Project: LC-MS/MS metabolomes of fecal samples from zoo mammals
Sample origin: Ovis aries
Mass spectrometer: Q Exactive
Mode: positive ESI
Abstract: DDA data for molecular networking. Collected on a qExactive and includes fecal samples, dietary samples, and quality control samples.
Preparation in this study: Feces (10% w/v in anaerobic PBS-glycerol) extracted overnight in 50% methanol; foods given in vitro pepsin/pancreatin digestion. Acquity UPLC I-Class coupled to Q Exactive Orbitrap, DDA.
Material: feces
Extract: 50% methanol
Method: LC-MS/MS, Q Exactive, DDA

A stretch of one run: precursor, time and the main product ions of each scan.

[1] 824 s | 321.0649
-----
mz = 281.8480 | i = 30
mz = 280.9526 | i = 42
mz = 274.8514 | i = 141
mz = 264.9905 | i = 32
mz = 250.0644 | i = 31
mz = 246.9792 | i = 999
mz = 229.0186 | i = 909
mz = 228.9685 | i = 501
mz = 224.9275 | i = 37
mz = 217.0187 | i = 29
mz = 211.0082 | i = 166
mz = 199.0085 | i = 141
mz = 192.7900 | i = 30
mz = 149.0121 | i = 71
-----

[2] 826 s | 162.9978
-----
mz = 151.0181 | i = 178
mz = 145.0075 | i = 297
mz = 140.0293 | i = 36
mz = 139.9820 | i = 999
mz = 139.9682 | i = 127
mz = 138.9853 | i = 40
mz = 137.0388 | i = 47
mz = 135.0319 | i = 54
mz = 135.0226 | i = 44
mz = 134.0351 | i = 34
mz = 133.0076 | i = 76
mz = 125.0026 | i = 44
mz = 121.9578 | i = 879
mz = 121.0644 | i = 37
mz = 116.9661 | i = 177
mz = 106.9916 | i = 26
mz = 105.0335 | i = 497
mz = 98.9554 | i = 33
mz = 97.0076 | i = 120
mz = 84.9594 | i = 28
mz = 80.9450 | i = 103
mz = 80.9312 | i = 78
-----

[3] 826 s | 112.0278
-----
mz = 99.0202 | i = 73
mz = 98.0071 | i = 97
mz = 97.0094 | i = 95
mz = 93.0202 | i = 894
mz = 90.0151 | i = 53
mz = 89.0019 | i = 131
mz = 88.9524 | i = 25
mz = 88.0230 | i = 54
mz = 88.0042 | i = 172
mz = 84.0150 | i = 999
mz = 79.0179 | i = 46
mz = 75.0096 | i = 180
mz = 70.9581 | i = 55
mz = 70.9419 | i = 179
mz = 56.9651 | i = 220
-----

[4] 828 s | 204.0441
-----
mz = 181.0286 | i = 444
mz = 163.0179 | i = 999
mz = 162.0307 | i = 38
mz = 151.0181 | i = 86
mz = 145.0076 | i = 327
mz = 139.9820 | i = 101
mz = 133.0075 | i = 50
mz = 121.9578 | i = 64
-----

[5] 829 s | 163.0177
-----
mz = 163.0175 | i = 733
mz = 153.0422 | i = 36
mz = 151.0181 | i = 239
mz = 145.0076 | i = 423
mz = 139.9817 | i = 996
mz = 139.9681 | i = 174
mz = 138.9857 | i = 42
mz = 137.0388 | i = 82
mz = 135.0318 | i = 68
mz = 135.0236 | i = 64
mz = 134.0355 | i = 37
mz = 133.0079 | i = 98
mz = 125.0023 | i = 39
mz = 121.9578 | i = 999
mz = 121.0644 | i = 48
mz = 116.9661 | i = 186
mz = 105.0335 | i = 638
mz = 100.0244 | i = 58
mz = 97.0075 | i = 149
mz = 84.9595 | i = 34
mz = 80.9450 | i = 90
mz = 80.9313 | i = 87
-----

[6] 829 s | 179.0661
-----
mz = 179.0638 | i = 278
mz = 161.0296 | i = 120
mz = 156.0505 | i = 999
mz = 155.9747 | i = 540
mz = 155.0293 | i = 277
mz = 151.0451 | i = 97
mz = 146.9613 | i = 168
mz = 140.9511 | i = 63
mz = 138.0400 | i = 304
mz = 137.9642 | i = 92
mz = 137.0188 | i = 75
mz = 133.0345 | i = 734
mz = 128.9507 | i = 366
mz = 125.0190 | i = 220
mz = 115.0239 | i = 173
mz = 102.9479 | i = 86
mz = 97.9913 | i = 72
mz = 90.9476 | i = 77
mz = 88.9684 | i = 62
mz = 72.9371 | i = 86
mz = 56.9651 | i = 80
mz = 55.9347 | i = 78
-----

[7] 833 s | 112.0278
-----
mz = 98.0072 | i = 58
mz = 97.0097 | i = 53
mz = 93.0202 | i = 785
mz = 90.0150 | i = 35
mz = 89.0020 | i = 37
mz = 88.0231 | i = 37
mz = 88.0040 | i = 57
mz = 84.0149 | i = 999
mz = 79.0179 | i = 33
mz = 75.0097 | i = 149
mz = 70.9579 | i = 31
mz = 70.9418 | i = 99
mz = 57.0338 | i = 29
mz = 56.9651 | i = 227
-----

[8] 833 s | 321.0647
-----
mz = 279.9955 | i = 25
mz = 274.8532 | i = 29
mz = 269.9953 | i = 42
mz = 247.0301 | i = 30
mz = 246.9792 | i = 914
mz = 229.0182 | i = 999
mz = 228.9685 | i = 703
mz = 228.0226 | i = 36
mz = 211.0078 | i = 137
mz = 199.0078 | i = 150
mz = 149.0124 | i = 102
-----

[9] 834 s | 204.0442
-----
mz = 181.0287 | i = 500
mz = 163.0178 | i = 999
mz = 162.0304 | i = 39
mz = 151.0182 | i = 90
mz = 145.0076 | i = 324
mz = 139.9822 | i = 76
mz = 133.0076 | i = 60
mz = 125.0023 | i = 25
mz = 121.9580 | i = 47
mz = 97.0074 | i = 22
-----

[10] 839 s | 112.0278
-----
mz = 112.0287 | i = 23
mz = 99.0202 | i = 40
mz = 93.0203 | i = 899
mz = 90.0149 | i = 39
mz = 88.0232 | i = 34
mz = 84.0150 | i = 999
mz = 79.0179 | i = 38
mz = 75.0097 | i = 150
mz = 70.9417 | i = 53
mz = 56.9651 | i = 216
-----

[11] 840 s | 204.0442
-----
mz = 181.0286 | i = 476
mz = 163.0178 | i = 999
mz = 162.0308 | i = 41
mz = 151.0183 | i = 90
mz = 145.0075 | i = 346
mz = 139.9819 | i = 29
mz = 135.0228 | i = 21
mz = 133.0076 | i = 42
mz = 121.9578 | i = 26
mz = 97.0075 | i = 25
-----

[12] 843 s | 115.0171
-----
mz = 87.0916 | i = 648
mz = 72.9370 | i = 73
mz = 58.0654 | i = 999
mz = 56.0498 | i = 123
-----

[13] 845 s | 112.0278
-----
mz = 112.0280 | i = 25
mz = 99.0205 | i = 39
mz = 93.0203 | i = 753
mz = 90.0149 | i = 45
mz = 84.0150 | i = 999
mz = 75.0097 | i = 167
mz = 74.9754 | i = 20
mz = 70.9418 | i = 50
mz = 62.0020 | i = 23
mz = 57.0338 | i = 22
mz = 56.9651 | i = 165
-----

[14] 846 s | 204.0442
-----
mz = 181.0286 | i = 474
mz = 163.0178 | i = 999
mz = 162.0305 | i = 44
mz = 151.0183 | i = 68
mz = 145.0074 | i = 327
mz = 133.0073 | i = 42
mz = 81.0004 | i = 37
-----

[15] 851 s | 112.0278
-----
mz = 99.0202 | i = 29
mz = 93.0202 | i = 824
mz = 90.0149 | i = 48
mz = 84.0150 | i = 999
mz = 75.0096 | i = 174
mz = 74.9754 | i = 27
mz = 70.9420 | i = 31
mz = 57.0339 | i = 28
mz = 56.9651 | i = 157
-----

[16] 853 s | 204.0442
-----
mz = 181.0285 | i = 462
mz = 163.0179 | i = 999
mz = 162.0311 | i = 41
mz = 158.9803 | i = 58
mz = 151.0181 | i = 82
mz = 145.0076 | i = 367
mz = 133.0074 | i = 40
mz = 81.0004 | i = 32
-----

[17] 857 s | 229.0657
-----
mz = 211.0078 | i = 380
mz = 209.0598 | i = 999
mz = 205.9874 | i = 182
mz = 199.0078 | i = 959
mz = 198.0121 | i = 34
mz = 196.0084 | i = 45
mz = 191.0492 | i = 33
mz = 188.0000 | i = 71
mz = 187.9767 | i = 31
mz = 180.9972 | i = 210
mz = 175.9769 | i = 32
mz = 173.0390 | i = 128
mz = 172.9924 | i = 275
mz = 168.9974 | i = 99
mz = 164.9845 | i = 173
mz = 155.0291 | i = 142
mz = 154.9817 | i = 573
mz = 153.0338 | i = 31
mz = 142.9816 | i = 123
mz = 135.0230 | i = 91
mz = 131.9743 | i = 46
mz = 113.9636 | i = 83
-----

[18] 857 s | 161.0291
-----
mz = 161.0294 | i = 999
mz = 156.0503 | i = 29
mz = 151.0451 | i = 276
mz = 148.9766 | i = 19
mz = 143.9193 | i = 22
mz = 143.0187 | i = 20
mz = 141.9584 | i = 60
mz = 134.0358 | i = 18
mz = 133.0646 | i = 51
mz = 133.0345 | i = 831
mz = 131.9742 | i = 179
mz = 131.0188 | i = 28
mz = 121.0345 | i = 43
mz = 115.0241 | i = 22
mz = 114.9671 | i = 36
mz = 113.9637 | i = 546
mz = 105.0032 | i = 27
mz = 103.0239 | i = 89
mz = 90.9476 | i = 63
mz = 72.9372 | i = 120
mz = 72.0807 | i = 36
mz = 56.9426 | i = 21
-----

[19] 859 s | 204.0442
-----
mz = 184.9482 | i = 24
mz = 181.0286 | i = 510
mz = 163.0177 | i = 999
mz = 162.0310 | i = 55
mz = 160.9791 | i = 21
mz = 159.9818 | i = 47
mz = 158.9805 | i = 103
mz = 151.0182 | i = 71
mz = 145.0076 | i = 365
mz = 133.0077 | i = 51
mz = 81.0005 | i = 22
-----

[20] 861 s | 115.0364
-----
mz = 87.0916 | i = 684
mz = 72.9371 | i = 81
mz = 58.0654 | i = 999
mz = 56.0498 | i = 135
-----

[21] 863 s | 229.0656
-----
mz = 211.0079 | i = 339
mz = 209.0598 | i = 919
mz = 205.9877 | i = 185
mz = 199.0078 | i = 999
mz = 198.0122 | i = 42
mz = 196.0086 | i = 34
mz = 191.0492 | i = 38
mz = 188.0006 | i = 28
mz = 187.9769 | i = 35
mz = 180.9972 | i = 224
mz = 173.0391 | i = 105
mz = 172.9924 | i = 225
mz = 168.9973 | i = 95
mz = 164.9843 | i = 135
mz = 155.0295 | i = 155
mz = 154.9817 | i = 556
mz = 153.0339 | i = 40
mz = 142.9818 | i = 109
mz = 135.0234 | i = 89
mz = 131.9744 | i = 52
mz = 125.0189 | i = 30
mz = 113.9637 | i = 62
-----

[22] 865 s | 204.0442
-----
mz = 184.9491 | i = 23
mz = 181.0287 | i = 440
mz = 163.0178 | i = 999
mz = 162.0308 | i = 56
mz = 160.9796 | i = 21
mz = 159.9818 | i = 58
mz = 158.9807 | i = 146
mz = 151.0183 | i = 96
mz = 145.0076 | i = 280
mz = 133.0076 | i = 26
mz = 124.1119 | i = 21
mz = 81.0006 | i = 48
-----

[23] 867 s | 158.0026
-----
mz = 153.9557 | i = 28
mz = 146.9613 | i = 70
mz = 139.9240 | i = 268
mz = 135.9454 | i = 75
mz = 135.0324 | i = 73
mz = 135.0232 | i = 357
mz = 134.0357 | i = 52
mz = 129.9787 | i = 97
mz = 128.9507 | i = 141
mz = 125.0025 | i = 999
mz = 115.9640 | i = 77
mz = 113.9637 | i = 85
mz = 112.0281 | i = 215
mz = 111.9683 | i = 242
mz = 106.9919 | i = 440
mz = 102.0916 | i = 42
mz = 97.0646 | i = 51
mz = 97.0076 | i = 244
mz = 95.0856 | i = 46
mz = 84.0150 | i = 53
mz = 72.9372 | i = 49
mz = 55.9348 | i = 52
-----

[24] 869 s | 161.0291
-----
mz = 161.0294 | i = 999
mz = 156.0505 | i = 23
mz = 151.0451 | i = 280
mz = 143.9192 | i = 20
mz = 141.9588 | i = 54
mz = 141.9205 | i = 19
mz = 140.0414 | i = 31
mz = 133.0643 | i = 45
mz = 133.0345 | i = 770
mz = 131.9742 | i = 205
mz = 131.0192 | i = 34
mz = 121.0341 | i = 34
mz = 114.9658 | i = 23
mz = 113.9637 | i = 499
mz = 112.0279 | i = 26
mz = 105.0032 | i = 16
mz = 103.0239 | i = 82
mz = 90.9477 | i = 74
mz = 84.9597 | i = 16
mz = 72.9371 | i = 125
mz = 72.0808 | i = 32
mz = 56.9426 | i = 26
-----

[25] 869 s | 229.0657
-----
mz = 211.0078 | i = 296
mz = 209.0598 | i = 999
mz = 205.9875 | i = 175
mz = 199.0078 | i = 983
mz = 198.0111 | i = 38
mz = 196.0084 | i = 32
mz = 188.0003 | i = 44
mz = 187.9768 | i = 30
mz = 180.9973 | i = 221
mz = 175.9771 | i = 35
mz = 173.0389 | i = 120
mz = 172.9922 | i = 239
mz = 168.9974 | i = 100
mz = 164.9845 | i = 139
mz = 155.0294 | i = 152
mz = 154.9817 | i = 566
mz = 153.0336 | i = 39
mz = 142.9818 | i = 106
mz = 135.0230 | i = 107
mz = 131.9741 | i = 31
mz = 125.0189 | i = 33
mz = 113.9638 | i = 65
-----

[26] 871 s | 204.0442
-----
mz = 184.9490 | i = 21
mz = 181.0286 | i = 448
mz = 174.9756 | i = 22
mz = 163.0177 | i = 999
mz = 162.0307 | i = 66
mz = 160.9797 | i = 44
mz = 159.9827 | i = 65
mz = 158.9804 | i = 123
mz = 151.0182 | i = 65
mz = 145.0075 | i = 312
mz = 124.1121 | i = 22
mz = 81.0005 | i = 49
-----

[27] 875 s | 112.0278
-----
mz = 99.0203 | i = 28
mz = 93.0203 | i = 775
mz = 90.0150 | i = 52
mz = 84.0150 | i = 999
mz = 75.0097 | i = 172
mz = 57.0338 | i = 24
mz = 56.9651 | i = 158
-----

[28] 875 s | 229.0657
-----
mz = 211.0078 | i = 308
mz = 209.0599 | i = 999
mz = 205.9875 | i = 173
mz = 199.0079 | i = 939
mz = 198.0117 | i = 45
mz = 196.0082 | i = 36
mz = 191.0490 | i = 34
mz = 188.0003 | i = 46
mz = 180.9973 | i = 215
mz = 175.9770 | i = 36
mz = 173.0388 | i = 116
mz = 172.9925 | i = 227
mz = 168.9977 | i = 103
mz = 164.9844 | i = 147
mz = 155.0294 | i = 156
mz = 154.9817 | i = 554
mz = 153.0337 | i = 44
mz = 142.9819 | i = 113
mz = 135.0231 | i = 94
mz = 131.9743 | i = 41
mz = 125.0195 | i = 42
mz = 113.9639 | i = 82
-----

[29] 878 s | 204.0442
-----
mz = 181.0286 | i = 430
mz = 163.0178 | i = 999
mz = 162.0309 | i = 41
mz = 159.9820 | i = 35
mz = 158.9807 | i = 115
mz = 151.0181 | i = 82
mz = 145.0076 | i = 309
mz = 133.0075 | i = 54
-----

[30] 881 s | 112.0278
-----
mz = 102.0256 | i = 24
mz = 99.0203 | i = 50
mz = 93.0202 | i = 874
mz = 90.0151 | i = 39
mz = 84.0150 | i = 999
mz = 75.0097 | i = 186
mz = 57.0338 | i = 25
mz = 56.9651 | i = 184
-----

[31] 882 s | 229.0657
-----
mz = 211.0079 | i = 308
mz = 209.0598 | i = 999
mz = 205.9875 | i = 161
mz = 199.0078 | i = 924
mz = 198.0114 | i = 27
mz = 191.0497 | i = 42
mz = 188.0002 | i = 41
mz = 180.9973 | i = 204
mz = 175.9769 | i = 30
mz = 173.0392 | i = 134
mz = 172.9922 | i = 280
mz = 168.9975 | i = 113
mz = 164.9845 | i = 119
mz = 155.0295 | i = 160
mz = 154.9817 | i = 560
mz = 153.9855 | i = 29
mz = 153.0335 | i = 42
mz = 142.9818 | i = 105
mz = 135.0233 | i = 78
mz = 131.9739 | i = 28
mz = 125.0186 | i = 40
mz = 113.9634 | i = 76
-----

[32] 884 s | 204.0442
-----
mz = 184.9480 | i = 51
mz = 181.0285 | i = 436
mz = 174.9757 | i = 47
mz = 163.0177 | i = 999
mz = 162.0305 | i = 59
mz = 159.9821 | i = 67
mz = 158.9807 | i = 118
mz = 151.0179 | i = 90
mz = 145.0074 | i = 325
mz = 133.0076 | i = 58
mz = 81.0006 | i = 44
-----

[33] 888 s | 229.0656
-----
mz = 211.0076 | i = 303
mz = 209.0597 | i = 999
mz = 205.9874 | i = 165
mz = 199.0078 | i = 978
mz = 191.0488 | i = 40
mz = 188.0003 | i = 38
mz = 187.9770 | i = 36
mz = 180.9972 | i = 198
mz = 175.9774 | i = 31
mz = 173.0390 | i = 108
mz = 172.9922 | i = 271
mz = 168.9974 | i = 76
mz = 164.9843 | i = 110
mz = 155.0294 | i = 175
mz = 154.9816 | i = 531
mz = 153.0339 | i = 38
mz = 142.9819 | i = 97
mz = 135.0232 | i = 97
mz = 131.9744 | i = 35
mz = 125.0192 | i = 32
mz = 116.9654 | i = 30
mz = 113.9637 | i = 78
-----

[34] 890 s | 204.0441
-----
mz = 184.9469 | i = 27
mz = 181.0285 | i = 486
mz = 163.0177 | i = 999
mz = 162.0311 | i = 69
mz = 159.9824 | i = 55
mz = 158.9806 | i = 122
mz = 151.0183 | i = 74
mz = 145.0074 | i = 372
mz = 133.0076 | i = 25
-----

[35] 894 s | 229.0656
-----
mz = 211.0078 | i = 284
mz = 209.0598 | i = 999
mz = 205.9872 | i = 178
mz = 199.0078 | i = 972
mz = 198.0123 | i = 31
mz = 188.0002 | i = 34
mz = 187.9767 | i = 36
mz = 180.9973 | i = 208
mz = 175.9768 | i = 30
mz = 173.0390 | i = 114
mz = 172.9924 | i = 236
mz = 168.9974 | i = 88
mz = 164.9845 | i = 110
mz = 155.0294 | i = 167
mz = 154.9817 | i = 483
mz = 153.9857 | i = 25
mz = 153.0336 | i = 44
mz = 142.9817 | i = 92
mz = 135.0231 | i = 83
mz = 131.9741 | i = 28
mz = 125.0185 | i = 32
mz = 113.9639 | i = 71
-----

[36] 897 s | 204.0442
-----
mz = 181.0285 | i = 470
mz = 163.0177 | i = 999
mz = 162.0308 | i = 61
mz = 160.9785 | i = 34
mz = 159.9823 | i = 58
mz = 158.9807 | i = 156
mz = 151.0181 | i = 94
mz = 145.0075 | i = 331
mz = 133.0077 | i = 49
mz = 124.1120 | i = 22
mz = 81.0005 | i = 49
-----
